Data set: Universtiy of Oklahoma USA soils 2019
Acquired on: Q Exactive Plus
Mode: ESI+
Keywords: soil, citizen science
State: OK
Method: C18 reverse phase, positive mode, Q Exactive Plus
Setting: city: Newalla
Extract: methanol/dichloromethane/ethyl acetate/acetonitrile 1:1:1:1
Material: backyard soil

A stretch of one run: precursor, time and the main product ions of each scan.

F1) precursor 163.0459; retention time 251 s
{"peak_list": [[80.9456, 18], [84.9600, 10], [116.9662, 28], [117.0699, 6], [122.0190, 8], [138.0339, 7], [139.9820, 54], [140.0297, 100], [145.0647, 7], [163.0457, 53]]}

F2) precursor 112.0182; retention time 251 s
{"peak_list": [[56.9656, 44], [59.0027, 6], [61.0403, 22], [68.0080, 32], [70.9170, 10], [77.0133, 100], [86.0183, 28], [89.0023, 71], [98.0075, 51], [100.0286, 6]]}

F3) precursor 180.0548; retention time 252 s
{"peak_list": [[54.0345, 7], [56.9655, 100], [97.9916, 31], [116.0019, 17], [134.0127, 2], [139.0179, 3], [156.9743, 3], [159.9912, 2], [170.0124, 2], [174.9847, 21]]}

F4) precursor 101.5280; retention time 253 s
{"peak_list": [[56.9655, 100], [61.0078, 1], [70.0131, 20], [79.0183, 55], [88.0235, 15], [97.9916, 1]]}

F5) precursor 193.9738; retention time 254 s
{"peak_list": [[56.9655, 2], [58.0658, 25], [59.0737, 1], [107.0493, 18], [135.0440, 100], [138.0548, 6], [152.9469, 1], [170.9575, 2], [176.0707, 2]]}

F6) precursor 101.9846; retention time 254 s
{"peak_list": [[56.9655, 100], [70.0131, 14], [79.0183, 54], [88.0235, 25]]}

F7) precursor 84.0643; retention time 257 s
{"peak_list": [[56.0502, 100], [67.0547, 3]]}

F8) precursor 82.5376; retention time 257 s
{"peak_list": [[55.0550, 55], [56.9655, 100], [64.9256, 22], [67.0424, 29], [71.0295, 28]]}

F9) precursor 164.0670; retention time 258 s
{"peak_list": [[82.0142, 17], [84.9601, 5], [100.0247, 100], [117.9665, 5], [118.0350, 24], [123.0405, 19], [140.0295, 9], [140.9823, 7], [141.0246, 31], [164.0699, 4]]}

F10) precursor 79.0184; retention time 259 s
{"peak_list": [[51.0913, 3], [56.4971, 3], [61.0114, 17], [63.9984, 52], [71.4714, 7], [75.0298, 4], [76.2354, 4], [79.0217, 100]]}

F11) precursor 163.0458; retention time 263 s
{"peak_list": [[80.9456, 11], [84.9601, 6], [98.9560, 3], [105.0337, 12], [116.9662, 22], [122.0192, 6], [138.0342, 7], [139.9820, 37], [140.0297, 100], [163.0456, 54]]}

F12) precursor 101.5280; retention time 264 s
{"peak_list": [[56.9655, 100], [59.0610, 1], [61.0078, 2], [70.0131, 21], [79.0183, 54], [88.0235, 15]]}

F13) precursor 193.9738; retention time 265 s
{"peak_list": [[56.9654, 1], [58.0658, 24], [59.0736, 1], [84.9602, 1], [107.0493, 18], [135.0440, 100], [152.9471, 1], [170.9575, 2], [176.0698, 1]]}

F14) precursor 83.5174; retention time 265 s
{"peak_list": [[52.7339, 11], [56.0502, 100], [59.9967, 13], [78.3126, 12]]}

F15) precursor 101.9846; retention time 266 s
{"peak_list": [[56.9655, 100], [70.0131, 14], [79.0183, 50], [88.0235, 23]]}

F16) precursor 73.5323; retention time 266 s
{"peak_list": [[56.0502, 100], [57.0342, 28], [57.0705, 19], [71.7942, 5]]}

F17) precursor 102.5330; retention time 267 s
{"peak_list": [[56.9655, 100], [70.0131, 10], [71.0003, 2], [79.0184, 41], [88.0235, 14]]}

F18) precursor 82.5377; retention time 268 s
{"peak_list": [[55.0185, 23], [55.0550, 100], [56.9655, 85], [71.0296, 81]]}

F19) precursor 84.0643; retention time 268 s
{"peak_list": [[56.0502, 100]]}

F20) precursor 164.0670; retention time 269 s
{"peak_list": [[56.9655, 2], [82.0142, 16], [100.0246, 100], [106.0371, 5], [118.0349, 23], [123.0404, 19], [140.0296, 5], [140.9821, 6], [141.0245, 31], [141.0505, 2]]}

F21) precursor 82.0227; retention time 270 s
{"peak_list": [[56.9655, 100], [67.0422, 2], [79.0016, 2]]}

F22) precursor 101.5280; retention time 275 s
{"peak_list": [[56.9655, 100], [59.0610, 1], [61.0078, 2], [70.0131, 19], [79.0183, 53], [88.0235, 15], [97.9916, 1]]}

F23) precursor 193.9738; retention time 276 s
{"peak_list": [[56.9655, 4], [58.0658, 25], [59.0736, 1], [107.0494, 18], [120.0523, 2], [121.0551, 2], [135.0440, 100], [152.9470, 2], [170.9577, 2], [176.0704, 2]]}

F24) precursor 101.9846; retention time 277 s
{"peak_list": [[56.9655, 100], [70.0131, 12], [79.0184, 56], [88.0235, 25]]}

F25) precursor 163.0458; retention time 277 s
{"peak_list": [[80.9455, 12], [84.9601, 7], [98.9559, 3], [105.0337, 11], [116.9662, 17], [122.0192, 6], [138.0341, 6], [139.9820, 34], [140.0297, 100], [163.0457, 54]]}

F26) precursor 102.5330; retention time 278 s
{"peak_list": [[56.9655, 100], [70.0131, 12], [79.0183, 40], [88.0236, 19], [97.0290, 1]]}

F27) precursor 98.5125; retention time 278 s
{"peak_list": [[56.9655, 100], [70.0657, 3]]}

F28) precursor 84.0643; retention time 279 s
{"peak_list": [[55.0551, 3], [56.0502, 100], [67.0549, 6]]}

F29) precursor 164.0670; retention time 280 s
{"peak_list": [[56.9654, 8], [82.0142, 18], [100.0246, 100], [118.0350, 21], [123.0404, 18], [129.0621, 6], [140.0298, 6], [140.9821, 6], [141.0246, 28], [141.0504, 5]]}

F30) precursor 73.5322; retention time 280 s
{"peak_list": [[53.5321, 4], [55.0550, 5], [56.0502, 100], [56.0583, 21], [57.0341, 41], [57.0706, 25], [59.3849, 4], [62.2783, 5], [69.7579, 5]]}

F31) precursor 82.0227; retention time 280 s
{"peak_list": [[56.9655, 100], [79.0184, 5]]}

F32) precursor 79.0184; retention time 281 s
{"peak_list": [[53.5908, 4], [61.0112, 23], [63.9983, 60], [71.0189, 4], [72.1238, 7], [75.1058, 4], [79.0217, 100]]}

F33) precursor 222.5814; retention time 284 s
{"peak_list": [[54.0345, 14], [56.9655, 32], [103.0069, 20], [176.9804, 100], [181.9858, 9], [184.0279, 12], [188.0229, 22], [194.9913, 14], [199.9964, 83], [202.0386, 24]]}

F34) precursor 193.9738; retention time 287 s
{"peak_list": [[56.9655, 1], [58.0658, 24], [107.0493, 17], [135.0440, 100], [152.9471, 1], [170.9579, 1], [176.0702, 2]]}

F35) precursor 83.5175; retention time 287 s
{"peak_list": [[56.0501, 100], [71.5558, 23], [71.5592, 17]]}

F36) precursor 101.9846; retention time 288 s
{"peak_list": [[56.9655, 100], [61.0079, 1], [70.0131, 17], [79.0184, 63], [88.0235, 26]]}

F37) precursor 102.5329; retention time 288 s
{"peak_list": [[56.9655, 100], [70.0131, 14], [79.0183, 47], [80.0772, 2], [88.0235, 30]]}

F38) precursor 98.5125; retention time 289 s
{"peak_list": [[56.9655, 100], [70.0657, 3], [71.0016, 1]]}

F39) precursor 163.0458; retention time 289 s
{"peak_list": [[80.9456, 10], [84.9602, 6], [98.9560, 3], [105.0339, 5], [116.9664, 14], [122.0191, 8], [138.0342, 7], [139.9821, 25], [140.0297, 100], [163.0457, 54]]}

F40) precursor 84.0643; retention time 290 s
{"peak_list": [[55.0548, 3], [56.0502, 100], [67.0547, 7]]}

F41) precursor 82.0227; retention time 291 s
{"peak_list": [[56.9655, 100], [72.0386, 2], [74.8959, 2], [79.0183, 4]]}

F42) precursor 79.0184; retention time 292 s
{"peak_list": [[61.0114, 19], [63.9984, 54], [66.6973, 4], [71.4494, 7], [72.9603, 4], [77.1280, 4], [79.0217, 100]]}

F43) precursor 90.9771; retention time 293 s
{"peak_list": [[56.9655, 100], [73.0847, 40], [79.0183, 21], [88.0237, 7]]}

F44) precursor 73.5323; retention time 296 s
{"peak_list": [[55.0549, 43], [56.0502, 100], [57.0342, 35], [57.0706, 24]]}

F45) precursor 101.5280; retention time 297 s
{"peak_list": [[56.9655, 100], [59.0610, 2], [61.0078, 2], [70.0131, 19], [79.0183, 53], [88.0235, 15], [97.9916, 1]]}

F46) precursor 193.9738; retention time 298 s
{"peak_list": [[56.9654, 2], [58.0658, 25], [107.0493, 19], [135.0440, 100], [149.0598, 1], [152.9471, 2], [170.9585, 2], [176.0702, 2]]}

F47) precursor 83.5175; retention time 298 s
{"peak_list": [[56.0502, 100], [69.9278, 12], [79.0181, 12]]}

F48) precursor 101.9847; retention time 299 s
{"peak_list": [[56.9655, 100], [70.0131, 13], [79.0184, 50], [88.0235, 32], [97.0287, 1]]}

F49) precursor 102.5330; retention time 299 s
{"peak_list": [[56.9655, 100], [61.0080, 2], [69.9973, 9], [70.0130, 9], [79.0183, 48], [88.0235, 21]]}

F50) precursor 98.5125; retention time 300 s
{"peak_list": [[56.9655, 100], [70.0658, 4]]}

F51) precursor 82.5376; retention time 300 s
{"peak_list": [[55.0550, 100], [56.9654, 37], [71.1779, 34], [71.1811, 38], [72.2687, 27]]}

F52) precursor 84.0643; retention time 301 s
{"peak_list": [[56.0502, 100]]}

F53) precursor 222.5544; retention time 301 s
{"peak_list": [[56.9655, 10], [82.9954, 2], [97.9917, 3], [122.0095, 3], [158.9697, 6], [174.9848, 5], [176.9805, 100], [181.9857, 8], [194.9911, 15], [199.9964, 83]]}

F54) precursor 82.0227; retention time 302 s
{"peak_list": [[56.9655, 100], [67.0422, 3], [79.0183, 3]]}

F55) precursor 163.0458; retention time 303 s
{"peak_list": [[80.9454, 5], [84.9601, 5], [98.9561, 2], [105.0337, 3], [116.9664, 11], [122.0189, 5], [138.0341, 7], [139.9820, 20], [140.0297, 100], [163.0456, 51]]}

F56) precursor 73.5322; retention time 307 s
{"peak_list": [[55.0550, 9], [55.1529, 5], [56.0502, 100], [57.0341, 40], [57.0706, 16], [63.2241, 4]]}

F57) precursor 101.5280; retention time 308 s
{"peak_list": [[56.9655, 100], [59.0610, 2], [61.0078, 1], [70.0131, 19], [79.0183, 54], [88.0235, 15], [97.9916, 1]]}

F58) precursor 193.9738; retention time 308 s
{"peak_list": [[56.9654, 1], [58.0658, 27], [59.0736, 1], [107.0493, 18], [135.0440, 100], [152.9471, 2], [170.9580, 1], [176.0702, 2]]}

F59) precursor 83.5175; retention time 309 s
{"peak_list": [[52.3700, 17], [53.0968, 19], [56.0502, 100], [73.0470, 21], [77.7709, 19], [79.6218, 20]]}

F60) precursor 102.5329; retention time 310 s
{"peak_list": [[56.9655, 100], [67.8987, 1], [70.0131, 13], [79.0184, 38], [88.0235, 27], [97.0285, 1]]}

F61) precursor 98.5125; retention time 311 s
{"peak_list": [[56.9655, 100], [70.0657, 3]]}

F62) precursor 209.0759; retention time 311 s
{"peak_list": [[56.9655, 16], [84.9601, 100], [85.9635, 14], [102.9705, 14], [103.0068, 12], [125.9861, 13], [143.9968, 19], [145.0004, 10], [188.0228, 11], [202.0383, 10]]}

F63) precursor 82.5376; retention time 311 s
{"peak_list": [[55.0549, 100], [71.1812, 49]]}

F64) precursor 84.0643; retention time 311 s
{"peak_list": [[56.0502, 100], [67.0548, 2]]}

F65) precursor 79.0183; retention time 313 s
{"peak_list": [[56.8326, 4], [61.0113, 17], [62.4428, 4], [63.9983, 52], [68.0560, 4], [71.1880, 4], [71.4729, 8], [79.0217, 100]]}

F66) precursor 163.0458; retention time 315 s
{"peak_list": [[76.9284, 3], [80.9455, 5], [84.9600, 6], [105.0337, 5], [116.9662, 11], [122.0192, 5], [138.0340, 8], [139.9820, 22], [140.0296, 100], [163.0456, 58]]}

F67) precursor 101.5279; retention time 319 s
{"peak_list": [[56.9655, 100], [59.0610, 2], [61.0078, 2], [70.0131, 19], [79.0183, 53], [88.0235, 16], [97.9916, 1]]}

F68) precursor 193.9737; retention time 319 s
{"peak_list": [[56.9655, 3], [58.0658, 27], [91.0546, 1], [107.0493, 18], [135.0440, 100], [152.9469, 3], [170.9574, 4], [173.1014, 2], [176.0704, 2]]}

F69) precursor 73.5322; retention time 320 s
{"peak_list": [[56.0502, 100], [57.0341, 43], [57.0706, 14], [65.3224, 6]]}

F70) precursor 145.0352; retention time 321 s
{"peak_list": [[60.9871, 4], [62.9297, 3], [78.9975, 6], [84.9601, 2], [97.0079, 11], [104.0087, 3], [121.9662, 7], [122.0193, 100], [140.0301, 3], [145.0350, 15]]}

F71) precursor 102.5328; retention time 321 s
{"peak_list": [[56.9655, 100], [70.0131, 12], [71.0029, 3], [79.0183, 38], [80.0165, 1], [85.0190, 1], [88.0235, 24]]}

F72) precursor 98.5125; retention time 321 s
{"peak_list": [[56.0502, 1], [56.9655, 100], [57.0454, 2], [70.0657, 4]]}

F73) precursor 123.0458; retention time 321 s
{"peak_list": [[56.9655, 94], [79.0184, 95], [80.0499, 96], [88.0235, 83], [95.0495, 45], [100.0247, 100], [118.0336, 37]]}

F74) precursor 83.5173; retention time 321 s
{"peak_list": [[51.0534, 18], [56.0502, 100], [71.8815, 30]]}

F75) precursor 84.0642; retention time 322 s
{"peak_list": [[56.0502, 100], [67.0548, 4]]}

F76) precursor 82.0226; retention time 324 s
{"peak_list": [[56.9655, 100], [61.0901, 3], [69.0198, 4], [79.0180, 7]]}

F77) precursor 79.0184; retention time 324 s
{"peak_list": [[61.0114, 20], [63.9984, 55], [69.5357, 5], [71.4518, 7], [79.0217, 100]]}

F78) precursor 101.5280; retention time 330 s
{"peak_list": [[56.9655, 100], [59.0610, 2], [61.0078, 2], [70.0131, 18], [79.0183, 52], [88.0235, 15], [97.9916, 1]]}

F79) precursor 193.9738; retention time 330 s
{"peak_list": [[56.9655, 6], [57.0706, 1], [58.0658, 24], [105.0337, 6], [107.0495, 18], [135.0440, 100], [152.9469, 6], [170.9580, 5], [176.0705, 3], [177.0217, 4]]}

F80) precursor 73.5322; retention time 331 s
{"peak_list": [[50.1000, 4], [55.0550, 5], [55.4848, 4], [56.0502, 100], [57.0342, 36], [57.0706, 9], [57.7985, 5], [65.7591, 4]]}

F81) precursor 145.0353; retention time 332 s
{"peak_list": [[60.9871, 4], [62.9297, 3], [78.9975, 6], [97.0079, 12], [104.0088, 3], [120.0239, 2], [121.9662, 7], [122.0193, 100], [140.0298, 2], [145.0351, 17]]}

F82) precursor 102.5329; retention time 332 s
{"peak_list": [[56.9655, 100], [58.9486, 1], [58.9614, 1], [70.0130, 12], [71.8931, 1], [79.0184, 50], [88.0235, 16]]}

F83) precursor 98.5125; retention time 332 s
{"peak_list": [[56.9655, 100], [57.0455, 2], [70.0656, 3]]}

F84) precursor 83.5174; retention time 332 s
{"peak_list": [[56.0501, 100], [61.5355, 20], [70.7543, 73], [70.7578, 22]]}

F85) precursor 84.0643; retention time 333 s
{"peak_list": [[56.0502, 100], [57.0707, 3], [67.0547, 8]]}

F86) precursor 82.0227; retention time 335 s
{"peak_list": [[54.9103, 3], [56.9655, 100], [79.0185, 8]]}

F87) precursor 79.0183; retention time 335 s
{"peak_list": [[61.0113, 21], [62.0191, 4], [63.9984, 51], [64.3111, 3], [68.0251, 4], [71.4497, 5], [71.4530, 6], [72.5129, 3], [79.0217, 100]]}

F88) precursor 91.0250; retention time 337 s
{"peak_list": [[56.9654, 100], [65.0390, 27], [73.0846, 86]]}

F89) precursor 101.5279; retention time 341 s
{"peak_list": [[56.9655, 100], [59.0610, 3], [61.0078, 2], [70.0131, 17], [79.0183, 50], [88.0235, 16], [97.9916, 2]]}

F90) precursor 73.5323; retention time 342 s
{"peak_list": [[56.0502, 100], [57.0342, 39], [57.0705, 12], [59.5688, 6]]}

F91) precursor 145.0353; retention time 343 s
{"peak_list": [[60.9871, 4], [62.9297, 4], [78.9975, 6], [97.0079, 11], [104.0089, 4], [120.0238, 2], [121.9662, 10], [122.0192, 100], [140.0297, 3], [145.0350, 16]]}

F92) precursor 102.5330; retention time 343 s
{"peak_list": [[56.9655, 100], [70.0131, 7], [79.0184, 37], [79.0481, 1], [88.0234, 24]]}

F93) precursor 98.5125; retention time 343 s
{"peak_list": [[56.0502, 2], [56.9655, 100], [57.0454, 2], [70.0657, 5], [71.0029, 3]]}

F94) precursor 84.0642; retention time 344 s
{"peak_list": [[56.0502, 100], [67.0549, 3], [69.0578, 2]]}

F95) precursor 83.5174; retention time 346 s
{"peak_list": [[56.0502, 100], [71.4740, 38]]}

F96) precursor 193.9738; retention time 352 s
{"peak_list": [[56.9655, 2], [58.0658, 26], [107.0493, 18], [135.0440, 100], [152.9471, 3], [170.9577, 3], [176.0704, 2]]}

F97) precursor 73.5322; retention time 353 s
{"peak_list": [[50.8274, 5], [54.8818, 5], [56.0502, 100], [56.8713, 6], [57.0342, 40], [57.0706, 11], [70.8657, 9], [70.8691, 12]]}

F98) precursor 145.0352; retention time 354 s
{"peak_list": [[60.9871, 4], [62.9297, 5], [78.9976, 6], [97.0078, 9], [104.0089, 4], [120.0236, 2], [121.9662, 11], [122.0193, 100], [140.0302, 3], [145.0351, 18]]}

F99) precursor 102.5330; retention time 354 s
{"peak_list": [[56.9655, 100], [70.0131, 9], [71.8960, 2], [79.0184, 50], [88.0236, 20], [91.0281, 2]]}

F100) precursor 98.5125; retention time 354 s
{"peak_list": [[56.0501, 2], [56.9655, 100], [57.0454, 3], [70.0656, 5], [71.0038, 2], [71.0498, 1]]}
